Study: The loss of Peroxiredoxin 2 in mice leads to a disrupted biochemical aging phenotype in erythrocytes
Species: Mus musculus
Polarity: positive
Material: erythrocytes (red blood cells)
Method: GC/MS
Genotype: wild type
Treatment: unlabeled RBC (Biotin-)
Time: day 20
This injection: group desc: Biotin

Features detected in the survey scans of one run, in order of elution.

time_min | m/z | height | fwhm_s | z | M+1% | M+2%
9.23 | 96.1 | 6.6e4 | 2 | - | - | -
9.24 | 72.5 | 1.8e5 | 2 | - | - | -
9.26 | 209.2 | 7.7e4 | 3 | - | - | -
9.26 | 208.1 | 1.7e5 | 2 | - | - | -
9.29 | 86.2 | 1.3e5 | 1 | - | - | -
9.30 | 133.2 | 2.3e5 | 1 | - | - | -
9.30 | 77.1 | 2.1e5 | 1 | - | - | -
9.30 | 119.1 | 1.1e5 | 2 | - | - | -
9.30 | 103.1 | 1.0e5 | 1 | - | - | -
9.30 | 85.2 | 7.7e4 | 1 | - | - | -
9.30 | 105.1 | 2.8e5 | 1 | - | - | -
9.30 | 90.2 | 2.6e5 | 1 | - | - | -
9.30 | 57.1 | 2.3e5 | 1 | - | - | -
9.30 | 71.1 | 2.0e5 | 1 | - | - | -
9.30 | 78.1 | 1.6e5 | 1 | - | - | -
9.30 | 65.1 | 1.6e5 | 1 | - | - | -
9.30 | 104.1 | 1.3e5 | 1 | - | - | -
9.30 | 69.1 | 9.9e4 | 2 | - | - | -
9.30 | 117.1 | 9.8e4 | 1 | - | - | -
9.30 | 89.2 | 9.5e4 | 2 | - | - | -
9.30 | 79.1 | 8.5e4 | 2 | - | - | -
9.30 | 106.1 | 7.3e4 | 1 | - | - | -
9.30 | 56.1 | 7.0e4 | 1 | - | - | -
9.31 | 55.1 | 2.0e5 | 1 | - | - | -
9.32 | 282.2 | 6.3e4 | 2 | - | - | -
9.33 | 209.1 | 7.3e4 | 2 | - | - | -
9.35 | 148.1 | 9.2e4 | 2 | - | - | -
9.35 | 179.1 | 9.1e4 | 1 | - | - | -
9.35 | 56.3 | 8.2e4 | 1 | - | - | -
9.35 | 219.0 | 6.6e4 | 2 | - | - | -
9.35 | 65.2 | 6.1e4 | 1 | - | - | -
9.35 | 142.3 | 6.0e4 | 2 | - | - | -
9.36 | 165.2 | 2.2e5 | 1 | 1 | 21 | -
9.36 | 145.2 | 2.1e5 | 1 | - | - | -
9.36 | 261.3 | 2.0e5 | 2 | - | - | -
9.36 | 203.1 | 1.4e5 | 1 | - | - | -
9.36 | 115.1 | 1.3e5 | 1 | - | - | -
9.36 | 205.2 | 1.2e5 | 2 | - | - | -
9.36 | 146.2 | 1.2e5 | 1 | - | - | -
9.36 | 161.0 | 1.1e5 | 1 | - | - | -
